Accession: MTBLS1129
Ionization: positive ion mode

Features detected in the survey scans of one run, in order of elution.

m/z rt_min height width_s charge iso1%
735.391 7.47 9.4e3 3 1 42
540.339 7.47 8.4e3 3 1 22
215.180 7.47 7.9e3 2 - -
753.581 7.47 7.9e3 6 - -
269.227 7.47 7.8e3 3 1 25
768.577 7.47 7.6e3 4 - -
128.061 7.47 6.8e3 3 - -
115.054 7.47 6.5e3 3 - -
389.178 7.47 6.0e3 3 1 20
812.605 7.47 5.5e3 6 - -
287.201 7.47 5.1e3 3 - -
666.478 7.47 4.5e3 8 - -
467.117 7.47 4.4e3 3 1 32
175.147 7.47 4.1e3 3 - -
802.535 7.47 3.7e3 2 - -
754.537 7.47 3.7e3 3 - -
207.136 7.47 3.6e3 3 - -
247.167 7.47 7.1e3 5 1 15
283.206 7.47 5.0e3 3 - -
437.193 7.47 4.1e3 14 - -
502.328 7.48 6.3e3 5 1 22
522.352 7.48 4.4e3 5 - -
584.405 7.48 4.1e3 3 - -
453.153 7.48 3.6e3 4 1 25
305.248 7.48 1.7e4 4 1 18
396.456 7.48 1.2e4 3 1 29
744.572 7.48 7.0e3 4 - -
413.268 7.48 6.7e3 13 1 24
510.316 7.48 4.1e3 12 - -
762.602 7.49 8.1e3 4 - -
504.343 7.49 3.5e3 10 - -
491.274 7.49 3.2e4 3 - -
562.425 7.49 1.0e4 4 1 32
679.413 7.50 4.9e3 3 1 44
280.095 7.50 3.5e3 10 - -
151.034 7.51 6.5e3 1 - -
310.310 7.51 6.3e3 5 - -
241.885 7.51 5.7e3 2 - -
280.098 7.51 4.9e3 5 - -
343.286 7.51 1.4e4 16 - -
217.104 7.51 5.2e3 4 - -
357.303 7.51 4.2e3 3 - -
383.277 7.51 3.8e3 19 - -
158.028 7.52 1.8e4 44 1 13
256.263 7.52 1.8e4 4 1 16
546.484 7.52 8.4e3 15 - -
229.139 7.52 5.0e3 3 - -
149.081 7.52 4.7e3 17 - -
142.979 7.52 4.7e3 5 - -
757.554 7.52 6.0e3 13 - -
378.297 7.52 4.4e3 4 - -
255.232 7.54 5.5e3 3 - -
215.092 7.54 4.7e3 40 - -
352.178 7.54 1.5e4 3 1 21
219.210 7.54 1.4e4 3 1 17
311.150 7.54 1.4e4 2 1 23
334.204 7.54 6.4e3 3 - -
318.227 7.54 5.3e3 3 1 32
293.177 7.54 4.3e3 2 - -
371.762 7.54 3.5e3 5 - -
742.775 7.55 1.4e4 1 - -
796.544 7.56 9.8e3 2 1 46
369.199 7.56 4.5e3 2 - -
229.139 7.56 4.4e3 3 - -
282.137 7.56 3.3e3 3 - -
473.413 7.56 3.1e4 2 1 6
377.185 7.56 2.5e4 3 2 42
159.076 7.56 2.2e4 3 1 7
753.358 7.56 1.2e4 2 - -
325.138 7.56 1.2e4 3 1 17
378.183 7.56 1.1e4 3 2 39
360.209 7.56 1.1e4 3 2 65
529.255 7.56 9.8e3 2 1 30
585.323 7.56 5.4e3 4 - -
714.950 7.56 4.7e3 1 - -
755.493 7.56 4.3e3 3 - -
490.216 7.56 3.9e3 3 - -
735.670 7.57 2.0e4 3 - -
585.315 7.57 5.5e3 2 - -
804.398 7.57 1.3e4 3 1 41
703.449 7.57 6.4e3 3 1 38
261.130 7.58 5.8e3 20 - -
721.558 7.58 5.0e3 3 - -
777.380 7.58 4.3e3 2 - -
563.265 7.58 2.8e4 3 - -
510.451 7.58 2.6e4 3 1 31
259.170 7.58 2.6e4 3 1 20
603.534 7.58 1.4e4 15 1 38
757.373 7.58 7.4e3 4 1 37
171.117 7.58 6.5e3 3 - -
506.494 7.58 4.9e3 19 1 39
147.115 7.58 4.9e3 3 - -
145.100 7.58 4.7e3 3 - -
718.542 7.58 4.1e3 5 - -
787.406 7.58 3.8e3 3 1 46
117.069 7.58 3.7e3 3 - -
327.216 7.59 3.1e4 4 1 30
733.380 7.59 2.8e4 3 1 43
118.065 7.59 2.4e4 15 - -
565.312 7.59 2.1e4 10 1 27
